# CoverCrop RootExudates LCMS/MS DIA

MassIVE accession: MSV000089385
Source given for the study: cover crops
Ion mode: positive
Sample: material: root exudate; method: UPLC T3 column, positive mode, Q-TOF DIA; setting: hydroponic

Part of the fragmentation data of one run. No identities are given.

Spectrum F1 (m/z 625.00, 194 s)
167.0607; 1.00
128.0349; 0.70
169.0780; 0.47
140.0498; 0.34
184.0734; 0.22
91.0543; 0.21
146.0589; 0.20
168.0658; 0.19
115.0540; 0.18
455.1158; 0.18
130.0643; 0.16
156.0792; 0.16
100.0398; 0.13
185.0723; 0.13
255.0654; 0.13
259.0784; 0.11
355.1301; 0.11
104.1073; 0.11
228.1233; 0.11
120.0808; 0.11
82.0293; 0.11
127.0407; 0.10
172.0729; 0.10
229.1207; 0.10
201.0504; 0.10
109.0662; 0.10
147.0473; 0.09
393.2471; 0.09

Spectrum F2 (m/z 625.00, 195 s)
128.0350; 1.00
167.0610; 0.94
169.0784; 0.59
140.0501; 0.33
184.0740; 0.31
146.0564; 0.30
91.0545; 0.26
130.0647; 0.23
115.0543; 0.22
156.0792; 0.20
100.0396; 0.18
104.1072; 0.17
168.0659; 0.17
228.1242; 0.16
393.2464; 0.15
251.1006; 0.15
82.0291; 0.14
120.0816; 0.14
229.1210; 0.14
109.0665; 0.14
147.0490; 0.13
185.0712; 0.13
255.0670; 0.13
86.0966; 0.12
172.0735; 0.12
191.0700; 0.10
123.0811; 0.10
129.0688; 0.10

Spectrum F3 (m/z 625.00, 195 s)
128.0350; 1.00
167.0610; 0.55
169.0787; 0.54
184.0734; 0.39
91.0545; 0.25
104.1073; 0.21
156.0795; 0.21
115.0543; 0.20
130.0648; 0.19
140.0502; 0.19
100.0397; 0.18
146.0601; 0.17
228.1238; 0.17
393.2468; 0.16
251.1010; 0.16
168.0683; 0.14
229.1209; 0.14
82.0293; 0.14
120.0811; 0.13
109.0655; 0.12
146.0488; 0.12
172.0733; 0.11
86.0964; 0.11
400.2099; 0.11
279.0934; 0.10
147.0467; 0.10
191.0690; 0.10
255.0673; 0.10

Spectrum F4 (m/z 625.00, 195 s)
128.0347; 1.00
184.0737; 0.59
169.0789; 0.49
104.1072; 0.32
167.0610; 0.30
91.0546; 0.26
146.0586; 0.24
393.2469; 0.23
156.0795; 0.22
130.0647; 0.22
115.0540; 0.21
100.0398; 0.18
400.2097; 0.17
228.1240; 0.17
251.1005; 0.16
120.0815; 0.15
82.0292; 0.14
229.1201; 0.14
86.0966; 0.14
140.0507; 0.12
172.0730; 0.12
109.0655; 0.12
147.0475; 0.12
191.0706; 0.11
168.0681; 0.11
269.0828; 0.10
495.2410; 0.10
123.0807; 0.10

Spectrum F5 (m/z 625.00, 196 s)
128.0348; 1.00
184.0735; 0.61
169.0787; 0.51
104.1073; 0.33
91.0543; 0.25
393.2473; 0.24
146.0589; 0.23
156.0788; 0.22
115.0541; 0.20
167.0615; 0.19
130.0648; 0.18
400.2098; 0.18
100.0397; 0.17
251.1007; 0.16
228.1237; 0.15
86.0966; 0.14
229.1196; 0.14
82.0292; 0.14
120.0812; 0.13
147.0476; 0.13
109.0659; 0.12
172.0728; 0.12
505.2248; 0.11
269.0821; 0.11
495.2408; 0.11
191.0696; 0.10
363.1648; 0.10
279.0937; 0.10

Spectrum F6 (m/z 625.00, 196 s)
128.0349; 1.00
169.0788; 0.61
184.0735; 0.49
146.0559; 0.29
104.1072; 0.27
393.2468; 0.24
115.0543; 0.23
91.0543; 0.22
156.0791; 0.21
130.0651; 0.21
251.1002; 0.19
100.0395; 0.18
228.1242; 0.17
505.2261; 0.16
229.1204; 0.15
273.1812; 0.15
82.0291; 0.15
109.0665; 0.14
86.0967; 0.14
400.2093; 0.13
120.0807; 0.12
167.0616; 0.12
495.2419; 0.12
191.0698; 0.11
172.0734; 0.11
147.0468; 0.11
269.0827; 0.11
363.1641; 0.11

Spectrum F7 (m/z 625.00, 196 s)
128.0347; 1.00
169.0788; 0.67
184.0732; 0.30
146.0558; 0.30
393.2471; 0.27
251.1012; 0.23
115.0544; 0.23
130.0645; 0.22
273.1816; 0.21
91.0545; 0.21
156.0798; 0.20
100.0397; 0.19
104.1072; 0.18
228.1239; 0.16
229.1195; 0.16
109.0656; 0.15
82.0293; 0.14
191.0691; 0.12
147.0482; 0.12
120.0810; 0.12
505.2255; 0.12
123.0815; 0.11
363.1625; 0.11
495.2406; 0.11
269.0825; 0.11
172.0728; 0.10
86.0968; 0.10
157.0766; 0.10

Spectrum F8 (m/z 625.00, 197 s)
128.0348; 1.00
169.0794; 0.66
393.2471; 0.39
251.1007; 0.28
115.0543; 0.21
184.0736; 0.19
273.1815; 0.19
100.0398; 0.18
91.0544; 0.18
130.0644; 0.18
229.1197; 0.17
109.0659; 0.17
228.1241; 0.16
82.0292; 0.15
146.0598; 0.15
156.0791; 0.14
146.0486; 0.13
147.0501; 0.13
191.0693; 0.13
123.0812; 0.12
104.1074; 0.12
363.1628; 0.11
394.2559; 0.11
120.0811; 0.10
157.0758; 0.09
495.2414; 0.09
164.0172; 0.08
245.1144; 0.08

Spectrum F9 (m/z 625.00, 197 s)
128.0348; 1.00
169.0803; 0.46
393.2474; 0.46
251.1004; 0.25
100.0396; 0.19
228.1236; 0.16
229.1196; 0.15
82.0289; 0.15
115.0542; 0.14
109.0659; 0.14
130.0649; 0.13
91.0541; 0.12
184.0733; 0.11
191.0692; 0.11
146.0586; 0.11
394.2537; 0.11
363.1639; 0.11
156.0794; 0.11
273.1807; 0.11
147.0490; 0.10
146.0467; 0.10
123.0815; 0.09
157.0766; 0.08
495.2406; 0.07
120.0817; 0.07
269.0830; 0.07
172.0732; 0.07
104.1076; 0.07

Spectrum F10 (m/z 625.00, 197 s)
128.0347; 1.00
393.2476; 0.40
169.0809; 0.27
100.0397; 0.19
82.0293; 0.16
228.1243; 0.15
251.1006; 0.15
146.0479; 0.13
363.1630; 0.11
130.0645; 0.11
91.0546; 0.11
229.1197; 0.10
394.2539; 0.09
115.0545; 0.09
156.0797; 0.09
109.0660; 0.09
184.0731; 0.09
191.0692; 0.08
147.0490; 0.08
146.0602; 0.08
157.0776; 0.07
123.0812; 0.06
495.2418; 0.06
120.0807; 0.06
273.1816; 0.06
269.0844; 0.06
129.0380; 0.06
172.0730; 0.06

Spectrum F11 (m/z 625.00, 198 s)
128.0347; 1.00
393.2471; 0.26
100.0397; 0.18
169.0805; 0.16
228.1239; 0.15
82.0290; 0.15
146.0485; 0.15
363.1634; 0.11
91.0545; 0.11
130.0648; 0.11
156.0793; 0.08
184.0735; 0.07
251.1003; 0.07
157.0770; 0.07
229.1209; 0.07
115.0533; 0.07
146.0597; 0.06
109.0667; 0.06
495.2415; 0.06
147.0473; 0.06
191.0697; 0.06
129.0378; 0.05
120.0810; 0.05
172.0740; 0.05
269.0827; 0.05
394.2512; 0.05
411.1639; 0.05
273.1807; 0.04

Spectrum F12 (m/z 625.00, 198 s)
128.0346; 1.00
100.0397; 0.18
228.1236; 0.16
363.1622; 0.16
91.0543; 0.15
393.2461; 0.14
82.0289; 0.14
146.0479; 0.13
130.0642; 0.13
169.0802; 0.11
156.0795; 0.11
146.0604; 0.09
157.0773; 0.08
184.0719; 0.08
120.0813; 0.07
115.0540; 0.07
495.2418; 0.07
269.0831; 0.06
349.1823; 0.06
229.1230; 0.06
147.0466; 0.05
172.0732; 0.05
273.1816; 0.05
129.0372; 0.05
86.0969; 0.05
129.0681; 0.05
255.0670; 0.05
394.2550; 0.04

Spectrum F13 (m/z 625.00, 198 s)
128.0347; 1.00
91.0544; 0.28
363.1630; 0.24
130.0641; 0.20
100.0394; 0.19
156.0796; 0.17
228.1233; 0.16
146.0593; 0.16
82.0292; 0.15
157.0780; 0.13
184.0732; 0.13
349.1834; 0.13
146.0479; 0.11
120.0808; 0.11
393.2464; 0.10
495.2427; 0.10
169.0782; 0.09
269.0831; 0.09
172.0731; 0.08
147.0461; 0.08
129.0684; 0.08
115.0542; 0.08
86.0966; 0.07
279.0930; 0.06
273.1807; 0.06
305.1562; 0.06
253.0505; 0.06
509.2221; 0.06

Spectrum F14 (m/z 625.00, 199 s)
128.0350; 1.00
91.0544; 0.50
363.1629; 0.43
146.0584; 0.38
349.1834; 0.35
130.0645; 0.34
156.0795; 0.33
184.0728; 0.23
157.0770; 0.21
100.0394; 0.19
120.0809; 0.18
228.1241; 0.18
495.2425; 0.17
269.0826; 0.17
82.0290; 0.15
129.0688; 0.14
172.0726; 0.13
169.0777; 0.13
115.0538; 0.12
147.0455; 0.12
86.0966; 0.11
253.0511; 0.11
255.0666; 0.11
201.0486; 0.10
154.0645; 0.10
128.0631; 0.10
174.0536; 0.10
287.0535; 0.10

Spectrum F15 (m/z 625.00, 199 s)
128.0356; 1.00
349.1836; 0.98
91.0544; 0.83
363.1625; 0.77
146.0591; 0.68
130.0648; 0.61
156.0798; 0.58
157.0776; 0.40
184.0733; 0.38
269.0825; 0.34
120.0809; 0.32
495.2410; 0.30
129.0688; 0.26
172.0733; 0.25
147.0452; 0.23
253.0512; 0.22
115.0540; 0.22
174.0540; 0.21
255.0675; 0.20
100.0401; 0.20
169.0775; 0.19
128.0627; 0.19
287.0547; 0.19
279.0951; 0.18
86.0967; 0.18
305.1562; 0.17
199.0869; 0.17
228.1235; 0.17

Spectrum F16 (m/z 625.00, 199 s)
349.1833; 1.00
363.1626; 0.56
146.0598; 0.52
130.0642; 0.46
91.0545; 0.43
128.0357; 0.41
156.0796; 0.40
157.0778; 0.31
269.0816; 0.30
184.0732; 0.29
120.0810; 0.22
253.0508; 0.20
495.2404; 0.20
147.0448; 0.20
174.0535; 0.17
129.0685; 0.16
350.1867; 0.16
172.0737; 0.16
255.0686; 0.16
115.0539; 0.15
287.0549; 0.14
128.0620; 0.13
305.1567; 0.13
86.0967; 0.13
279.0929; 0.13
121.0311; 0.13
77.0388; 0.13
104.1070; 0.12

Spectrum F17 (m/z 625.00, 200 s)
349.1831; 1.00
146.0601; 0.49
363.1620; 0.39
130.0645; 0.31
269.0812; 0.30
156.0790; 0.28
157.0769; 0.24
91.0543; 0.22
147.0454; 0.20
253.0499; 0.20
184.0726; 0.19
350.1867; 0.17
174.0535; 0.15
128.0348; 0.15
495.2414; 0.13
129.0684; 0.13
280.1552; 0.13
120.0807; 0.12
115.0538; 0.11
172.0725; 0.11
255.0663; 0.11
287.0555; 0.11
259.0719; 0.10
121.0301; 0.09
104.1067; 0.09
305.1559; 0.09
271.0648; 0.09
86.0969; 0.09

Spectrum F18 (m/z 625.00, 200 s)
349.1837; 1.00
146.0602; 0.49
363.1632; 0.29
269.0816; 0.26
130.0647; 0.25
156.0795; 0.22
157.0775; 0.17
253.0508; 0.17
350.1871; 0.16
147.0458; 0.16
174.0533; 0.15
91.0544; 0.14
184.0730; 0.13
280.1547; 0.13
129.0686; 0.10
495.2414; 0.10
120.0808; 0.09
128.0358; 0.09
287.0552; 0.08
271.0650; 0.08
172.0731; 0.08
115.0538; 0.07
255.0664; 0.07
259.0732; 0.07
172.1095; 0.07
199.0852; 0.07
94.0654; 0.07
77.0390; 0.07

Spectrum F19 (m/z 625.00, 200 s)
349.1835; 1.00
146.0602; 0.47
156.0799; 0.23
130.0648; 0.21
363.1625; 0.20
269.0815; 0.17
350.1872; 0.16
174.0535; 0.15
157.0784; 0.14
253.0509; 0.11
129.0686; 0.11
184.0726; 0.09
91.0545; 0.09
280.1551; 0.09
128.0580; 0.09
147.0450; 0.08
120.0805; 0.07
199.0863; 0.07
495.2413; 0.07
94.0654; 0.07
154.0640; 0.06
287.0554; 0.06
271.0638; 0.06
171.0931; 0.06
115.0543; 0.06
365.1576; 0.06
77.0391; 0.06
255.0673; 0.06

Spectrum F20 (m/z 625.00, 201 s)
349.1831; 1.00
146.0600; 0.36
156.0800; 0.27
130.0649; 0.22
350.1867; 0.15
363.1621; 0.14
157.0789; 0.12
129.0689; 0.12
174.0532; 0.11
269.0818; 0.10
128.0590; 0.09
184.0719; 0.09
154.0645; 0.08
199.0868; 0.08
91.0542; 0.06
253.0508; 0.06
259.1081; 0.06
147.0451; 0.06
171.0918; 0.06
144.0802; 0.06
172.1052; 0.06
287.0547; 0.05
271.0626; 0.05
120.0807; 0.05
94.0653; 0.05
495.2406; 0.05
115.0537; 0.05
274.1069; 0.05

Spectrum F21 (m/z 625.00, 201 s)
349.1833; 1.00
156.0801; 0.31
146.0602; 0.25
130.0652; 0.24
350.1867; 0.16
129.0687; 0.13
363.1620; 0.11
157.0787; 0.10
128.0591; 0.10
154.0651; 0.09
199.0871; 0.08
174.0543; 0.08
259.1071; 0.07
184.0720; 0.07
171.0929; 0.07
144.0809; 0.06
269.0819; 0.06
271.0621; 0.05
287.0554; 0.05
365.1572; 0.05
91.0544; 0.05
274.1079; 0.05
127.0537; 0.04
120.0811; 0.04
495.2409; 0.04
173.1073; 0.04
115.0542; 0.04
253.0511; 0.04

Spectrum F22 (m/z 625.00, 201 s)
349.1832; 1.00
156.0800; 0.27
130.0654; 0.21
350.1870; 0.16
146.0601; 0.13
129.0690; 0.12
363.1616; 0.10
157.0791; 0.10
128.0588; 0.09
154.0650; 0.08
199.0875; 0.08
184.0722; 0.07
259.1076; 0.07
271.0624; 0.06
171.0927; 0.06
144.0808; 0.05
287.0555; 0.05
365.1571; 0.05
127.0536; 0.04
173.1068; 0.04
91.0544; 0.04
115.0541; 0.04
174.0547; 0.04
172.1007; 0.04
120.0807; 0.04
133.0862; 0.04
495.2416; 0.04
259.0713; 0.04

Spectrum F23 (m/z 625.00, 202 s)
349.1833; 1.00
156.0802; 0.20
130.0651; 0.16
350.1870; 0.15
271.0611; 0.10
363.1624; 0.10
157.0780; 0.09
129.0688; 0.08
128.0599; 0.07
146.0603; 0.07
184.0726; 0.06
259.0728; 0.06
154.0647; 0.06
199.0870; 0.05
287.0554; 0.05
171.0929; 0.05
365.1575; 0.05
259.1087; 0.05
144.0810; 0.04
91.0543; 0.04
133.0863; 0.04
495.2418; 0.03
173.1070; 0.03
120.0808; 0.03
115.0540; 0.03
349.3727; 0.03
127.0530; 0.03

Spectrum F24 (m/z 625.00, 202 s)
349.1830; 1.00
350.1864; 0.15
271.0610; 0.14
130.0647; 0.13
156.0798; 0.12
363.1620; 0.10
157.0770; 0.10
259.0720; 0.09
287.0550; 0.06
184.0726; 0.06
129.0684; 0.05
365.1573; 0.05
199.0873; 0.04
146.0598; 0.04
154.0640; 0.04
91.0542; 0.03
133.0861; 0.03
349.3723; 0.03
185.0722; 0.03
120.0808; 0.03
171.0922; 0.03
203.0815; 0.03
115.0537; 0.03
495.2399; 0.03

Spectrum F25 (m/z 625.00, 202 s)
349.1833; 1.00
350.1870; 0.15
271.0616; 0.14
157.0765; 0.13
130.0647; 0.11
259.0718; 0.10
363.1624; 0.10
156.0797; 0.07
287.0556; 0.07
184.0727; 0.05
365.1575; 0.05
203.0821; 0.04
225.0666; 0.04
91.0541; 0.04
349.3728; 0.03
185.0713; 0.03
129.0688; 0.03
255.0708; 0.03
120.0807; 0.03
133.0862; 0.03

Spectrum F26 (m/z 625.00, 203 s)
349.1831; 1.00
157.0761; 0.16
350.1869; 0.15
130.0646; 0.11
271.0626; 0.10
363.1621; 0.09
287.0551; 0.08
259.0721; 0.08
203.0819; 0.05
156.0781; 0.05
225.0660; 0.05
365.1574; 0.05
184.0731; 0.04
91.0541; 0.04
185.0711; 0.04
133.0864; 0.03
349.3724; 0.03
120.0807; 0.03

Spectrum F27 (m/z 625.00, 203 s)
349.1829; 1.00
157.0760; 0.16
350.1867; 0.16
130.0648; 0.11
363.1621; 0.10
287.0549; 0.08
271.0637; 0.07
203.0820; 0.05
225.0661; 0.05
365.1573; 0.05
184.0734; 0.04
259.0715; 0.04
191.0771; 0.04
91.0543; 0.04
156.0781; 0.04
133.0861; 0.03
349.3722; 0.03
120.0808; 0.03

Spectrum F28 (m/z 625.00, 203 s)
349.1832; 1.00
350.1865; 0.15
363.1624; 0.12
157.0760; 0.11
287.0552; 0.09
130.0650; 0.08
191.0774; 0.06
184.0731; 0.05
365.1580; 0.04
271.0651; 0.04
203.0820; 0.04
91.0543; 0.04
305.1570; 0.04
225.0661; 0.03
349.3723; 0.03
505.1827; 0.03
133.0861; 0.03
156.0784; 0.03
120.0809; 0.03
377.1429; 0.03

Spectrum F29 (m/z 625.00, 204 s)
349.1833; 1.00
363.1623; 0.18
350.1869; 0.15
287.0551; 0.07
130.0645; 0.06
191.0777; 0.06
157.0760; 0.05
305.1571; 0.05
365.1574; 0.05
184.0734; 0.05
91.0543; 0.04
133.0857; 0.04
349.3724; 0.04
377.1426; 0.03

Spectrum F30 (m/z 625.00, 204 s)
349.1834; 1.00
363.1620; 0.18
350.1867; 0.17
191.0777; 0.05
305.1569; 0.05
287.0553; 0.05
365.1574; 0.05
349.3723; 0.04
130.0640; 0.04
133.0856; 0.03
184.0730; 0.03

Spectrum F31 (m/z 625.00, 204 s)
349.1832; 1.00
363.1626; 0.14
350.1887; 0.13
365.1574; 0.06
191.0780; 0.05
287.0551; 0.05
133.0864; 0.04
305.1571; 0.04
89.0598; 0.04
130.0645; 0.03

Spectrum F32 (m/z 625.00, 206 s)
349.1829; 1.00
191.0791; 0.20
350.1866; 0.15
287.0553; 0.14
347.1215; 0.11
184.0738; 0.10
91.0546; 0.10
430.2464; 0.10
120.0808; 0.07
147.0449; 0.07
269.0819; 0.07
130.0652; 0.07
86.0966; 0.07
341.1139; 0.07
172.0728; 0.06
243.0844; 0.06
156.0772; 0.06
115.0536; 0.05
271.0610; 0.05
255.0664; 0.05
394.2304; 0.05
104.1074; 0.05
365.1571; 0.05
136.0767; 0.05
253.0510; 0.05
215.0753; 0.05
385.1045; 0.04
279.0941; 0.04

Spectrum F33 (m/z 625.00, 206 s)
349.1834; 1.00
191.0795; 0.69
347.1219; 0.42
287.0557; 0.39
184.0731; 0.34
430.2465; 0.33
91.0541; 0.31
341.1147; 0.25
147.0452; 0.24
269.0818; 0.23
120.0809; 0.23
394.2313; 0.21
130.0647; 0.20
86.0968; 0.20
243.0864; 0.19
172.0735; 0.17
255.0672; 0.17
115.0540; 0.17
104.1072; 0.17
253.0515; 0.16
156.0771; 0.15
215.0740; 0.15
271.0607; 0.15
325.1379; 0.15
385.1040; 0.15
236.1291; 0.14
136.0763; 0.14
307.1272; 0.14

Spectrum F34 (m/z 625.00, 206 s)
191.0803; 1.00
347.1216; 0.68
430.2471; 0.40
287.0549; 0.37
184.0739; 0.35
91.0542; 0.31
349.1837; 0.29
147.0450; 0.24
269.0818; 0.23
120.0812; 0.22
325.1391; 0.20
341.1145; 0.20
394.2307; 0.20
130.0651; 0.19
271.0610; 0.19
307.1284; 0.19
253.0518; 0.18
417.1739; 0.18
86.0966; 0.18
172.0723; 0.17
255.0668; 0.16
115.0540; 0.16
412.2351; 0.15
156.0775; 0.15
104.1070; 0.15
432.2443; 0.14
376.2586; 0.13
539.2692; 0.13

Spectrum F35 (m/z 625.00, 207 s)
191.0807; 1.00
347.1214; 0.76
430.2462; 0.30
287.0551; 0.27
184.0734; 0.24
325.1405; 0.22
307.1282; 0.21
91.0544; 0.21
147.0448; 0.17
269.0827; 0.17
120.0810; 0.16
394.2313; 0.16
417.1740; 0.16
130.0644; 0.15
86.0969; 0.14
271.0614; 0.14
172.0725; 0.14
156.0793; 0.13
255.0665; 0.12
348.1258; 0.11
412.2357; 0.11
192.0851; 0.11
115.0532; 0.11
104.1075; 0.11
253.0508; 0.10
432.2439; 0.10
215.0716; 0.10
173.0719; 0.10

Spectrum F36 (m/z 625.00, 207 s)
191.0803; 1.00
347.1212; 0.77
287.0545; 0.28
184.0734; 0.26
430.2460; 0.22
91.0544; 0.22
307.1280; 0.20
325.1396; 0.20
394.2315; 0.18
269.0813; 0.17
147.0447; 0.16
130.0638; 0.16
120.0810; 0.16
417.1734; 0.14
271.0613; 0.14
215.0716; 0.13
156.0780; 0.13
216.0870; 0.13
348.1257; 0.12
255.0647; 0.12
86.0962; 0.12
253.0501; 0.12
173.0694; 0.12
539.2676; 0.12
300.1091; 0.11
192.0821; 0.11
172.0722; 0.11
115.0534; 0.10

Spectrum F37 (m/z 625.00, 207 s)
191.0793; 1.00
347.1213; 0.65
287.0547; 0.43
184.0734; 0.32
91.0547; 0.28
394.2319; 0.24
269.0826; 0.23
215.0718; 0.22
216.0874; 0.22
253.0501; 0.21
430.2455; 0.20
130.0645; 0.20
300.1101; 0.20
147.0447; 0.20
120.0809; 0.19
86.0969; 0.19
325.1396; 0.19
255.0649; 0.19
172.0726; 0.18
271.0608; 0.18
156.0783; 0.18
307.1279; 0.17
417.1732; 0.16
243.0659; 0.16
254.0573; 0.15
115.0537; 0.14
392.2137; 0.14
539.2662; 0.14

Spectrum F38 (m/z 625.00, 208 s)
191.0773; 1.00
287.0545; 0.76
184.0732; 0.52
347.1215; 0.51
394.2313; 0.46
253.0498; 0.41
91.0543; 0.40
215.0709; 0.40
269.0818; 0.36
255.0643; 0.34
130.0641; 0.34
147.0451; 0.33
216.0874; 0.33
243.0650; 0.32
120.0811; 0.31
430.2459; 0.30
254.0567; 0.30
271.0605; 0.30
86.0965; 0.28
300.1094; 0.28
405.1729; 0.28
156.0793; 0.27
417.1739; 0.25
392.2132; 0.24
172.0723; 0.23
150.0557; 0.22
115.0537; 0.22
539.2662; 0.21

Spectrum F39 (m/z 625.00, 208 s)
287.0553; 1.00
191.0752; 0.74
184.0738; 0.67
394.2313; 0.59
269.0818; 0.58
253.0505; 0.56
91.0543; 0.55
215.0710; 0.49
130.0648; 0.48
255.0649; 0.47
417.1733; 0.45
147.0446; 0.45
254.0576; 0.41
271.0612; 0.41
120.0811; 0.41
430.2463; 0.39
405.1736; 0.39
243.0657; 0.39
150.0552; 0.36
86.0964; 0.34
539.2683; 0.31
156.0794; 0.30
115.0538; 0.28
216.0879; 0.28
172.0719; 0.28
300.1096; 0.25
347.1213; 0.25
104.1073; 0.25

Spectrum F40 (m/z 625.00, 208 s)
287.0553; 1.00
269.0814; 0.84
184.0734; 0.76
394.2317; 0.72
417.1734; 0.71
253.0503; 0.58
147.0450; 0.54
91.0546; 0.53
191.0724; 0.50
130.0647; 0.48
255.0650; 0.44
271.0614; 0.43
120.0810; 0.43
215.0703; 0.42
405.1727; 0.38
156.0787; 0.38
150.0552; 0.37
254.0572; 0.36
243.0656; 0.36
86.0967; 0.36
430.2450; 0.34
539.2670; 0.34
172.0728; 0.33
115.0539; 0.30
275.1467; 0.30
374.0697; 0.25
136.0763; 0.24
104.1073; 0.23

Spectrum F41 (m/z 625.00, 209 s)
184.0737; 1.00
417.1729; 0.92
269.0813; 0.88
287.0547; 0.84
394.2308; 0.70
147.0449; 0.59
130.0649; 0.53
91.0544; 0.51
253.0503; 0.50
271.0616; 0.50
120.0809; 0.45
255.0646; 0.43
150.0555; 0.39
86.0966; 0.38
215.0716; 0.36
405.1737; 0.36
156.0790; 0.35
539.2662; 0.35
191.0706; 0.34
115.0541; 0.32
172.0724; 0.30
107.0501; 0.29
243.0670; 0.28
254.0566; 0.27
430.2463; 0.27
104.1077; 0.27
275.1475; 0.24
136.0762; 0.23

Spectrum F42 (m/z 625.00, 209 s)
184.0733; 1.00
394.2309; 0.67
269.0819; 0.57
417.1725; 0.54
287.0547; 0.53
91.0543; 0.43
147.0451; 0.40
271.0614; 0.38
120.0809; 0.36
130.0647; 0.35
150.0552; 0.32
255.0659; 0.31
253.0499; 0.31
539.2667; 0.29
86.0967; 0.29
156.0786; 0.27
115.0537; 0.26
405.1734; 0.26
191.0713; 0.25
172.0727; 0.24
215.0721; 0.21
104.1073; 0.20
107.0498; 0.20
128.0638; 0.20
433.2048; 0.19
136.0743; 0.19
243.0662; 0.18
279.0947; 0.17

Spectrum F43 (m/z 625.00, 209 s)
184.0733; 1.00
394.2311; 0.90
287.0553; 0.44
269.0816; 0.41
91.0544; 0.38
271.0611; 0.37
405.1735; 0.34
150.0549; 0.33
120.0811; 0.33
255.0657; 0.31
417.1736; 0.31
130.0639; 0.29
147.0442; 0.28
539.2679; 0.28
156.0785; 0.27
115.0540; 0.25
86.0967; 0.25
191.0701; 0.24
253.0509; 0.23
433.2043; 0.23
104.1076; 0.21
215.0729; 0.19
172.0723; 0.19
136.0758; 0.18
107.0500; 0.17
279.0956; 0.16
243.0663; 0.16
395.2346; 0.16

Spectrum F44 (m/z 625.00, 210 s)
394.2309; 1.00
184.0735; 0.72
271.0609; 0.41
405.1726; 0.41
150.0553; 0.32
287.0547; 0.32
130.0635; 0.30
91.0541; 0.29
269.0821; 0.29
156.0785; 0.28
120.0807; 0.25
147.0446; 0.23
539.2664; 0.23
255.0651; 0.22
191.0718; 0.21
86.0965; 0.21
115.0536; 0.21
395.2336; 0.20
433.2034; 0.18
107.0502; 0.18
172.0724; 0.17
253.0500; 0.16
104.1072; 0.16
360.2637; 0.16
128.0626; 0.16
287.1095; 0.15
215.0712; 0.15
96.0446; 0.14

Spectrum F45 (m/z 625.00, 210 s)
394.2311; 1.00
184.0736; 0.59
271.0609; 0.59
405.1730; 0.50
156.0797; 0.38
130.0649; 0.38
287.0554; 0.37
91.0543; 0.34
120.0812; 0.28
150.0550; 0.27
269.0818; 0.26
539.2670; 0.23
255.0638; 0.23
147.0447; 0.23
115.0542; 0.22
86.0969; 0.22
191.0710; 0.22
395.2334; 0.20
433.2052; 0.20
107.0499; 0.19
172.0726; 0.18
104.1076; 0.18
360.2645; 0.17
144.0805; 0.17
253.0515; 0.17
129.0691; 0.17
287.1098; 0.15
215.0708; 0.15

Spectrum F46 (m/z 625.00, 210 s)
394.2308; 1.00
271.0606; 0.77
184.0737; 0.57
405.1725; 0.54
130.0640; 0.52
287.0550; 0.50
156.0793; 0.49
91.0544; 0.39
269.0816; 0.36
147.0448; 0.30
115.0537; 0.30
120.0809; 0.29
191.0706; 0.29
255.0652; 0.28
539.2664; 0.28
86.0966; 0.27
433.2039; 0.24
128.0619; 0.24
360.2636; 0.23
107.0498; 0.23
144.0804; 0.23
150.0553; 0.23
172.0730; 0.22
104.1072; 0.22
95.0861; 0.21
129.0689; 0.20
223.0868; 0.20
395.2344; 0.19

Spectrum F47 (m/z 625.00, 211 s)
394.2310; 1.00
271.0614; 0.95
287.0552; 0.75
184.0742; 0.66
269.0819; 0.63
156.0802; 0.59
130.0645; 0.58
405.1734; 0.58
91.0545; 0.55
147.0448; 0.45
120.0811; 0.45
539.2678; 0.40
191.0703; 0.37
255.0648; 0.37
253.0504; 0.35
115.0540; 0.35
360.2637; 0.33
86.0968; 0.32
107.0501; 0.31
433.2060; 0.30
104.1072; 0.29
95.0862; 0.27
172.0733; 0.26
287.1094; 0.25
223.0866; 0.25
129.0693; 0.24
144.0806; 0.24
215.0715; 0.24

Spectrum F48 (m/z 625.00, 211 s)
269.0815; 1.00
394.2308; 0.84
287.0549; 0.73
271.0609; 0.64
147.0445; 0.55
184.0734; 0.51
91.0544; 0.49
130.0643; 0.44
120.0807; 0.44
405.1724; 0.43
156.0790; 0.41
253.0503; 0.40
255.0647; 0.35
539.2673; 0.35
191.0700; 0.35
115.0537; 0.33
360.2637; 0.32
131.0597; 0.30
107.0502; 0.29
132.0458; 0.28
86.0965; 0.27
104.1075; 0.26
433.2052; 0.26
172.0727; 0.25
287.1096; 0.24
128.0631; 0.24
223.0871; 0.24
215.0714; 0.22

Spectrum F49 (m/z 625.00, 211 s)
269.0812; 1.00
394.2311; 0.62
287.0549; 0.60
147.0447; 0.52
184.0731; 0.40
253.0500; 0.39
120.0807; 0.38
91.0545; 0.37
271.0611; 0.35
132.0454; 0.35
191.0701; 0.28
255.0642; 0.27
539.2659; 0.27
405.1727; 0.26
115.0540; 0.26
187.0505; 0.26
131.0589; 0.25
360.2632; 0.25
156.0787; 0.25
130.0644; 0.23
86.0967; 0.23
287.1102; 0.22
407.1886; 0.21
104.1074; 0.20
105.0338; 0.20
77.0390; 0.19
107.0501; 0.19
223.0870; 0.19

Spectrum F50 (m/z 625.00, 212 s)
269.0813; 1.00
287.0550; 0.73
394.2311; 0.69
132.0453; 0.68
120.0811; 0.56
147.0447; 0.55
131.0604; 0.54
184.0737; 0.44
187.0503; 0.43
91.0542; 0.41
253.0496; 0.39
271.0621; 0.37
405.1726; 0.33
156.0785; 0.32
287.1100; 0.31
191.0710; 0.31
115.0539; 0.31
407.1881; 0.29
105.0341; 0.29
539.2668; 0.28
360.2639; 0.28
128.0610; 0.26
77.0390; 0.24
104.1074; 0.24
215.0710; 0.23
433.2043; 0.23
86.0965; 0.23
172.0726; 0.22

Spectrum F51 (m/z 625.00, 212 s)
132.0450; 1.00
287.0550; 0.90
131.0611; 0.80
394.2311; 0.75
187.0506; 0.72
269.0811; 0.72
120.0810; 0.67
91.0542; 0.44
147.0446; 0.44
184.0734; 0.43
105.0338; 0.39
405.1724; 0.39
253.0496; 0.38
287.1095; 0.38
407.1884; 0.38
215.0703; 0.36
433.2043; 0.34
115.0544; 0.34
360.2642; 0.34
271.0615; 0.32
156.0778; 0.30
191.0706; 0.30
243.0655; 0.29
539.2668; 0.29
77.0389; 0.28
255.0636; 0.28
319.1199; 0.27
86.0967; 0.26
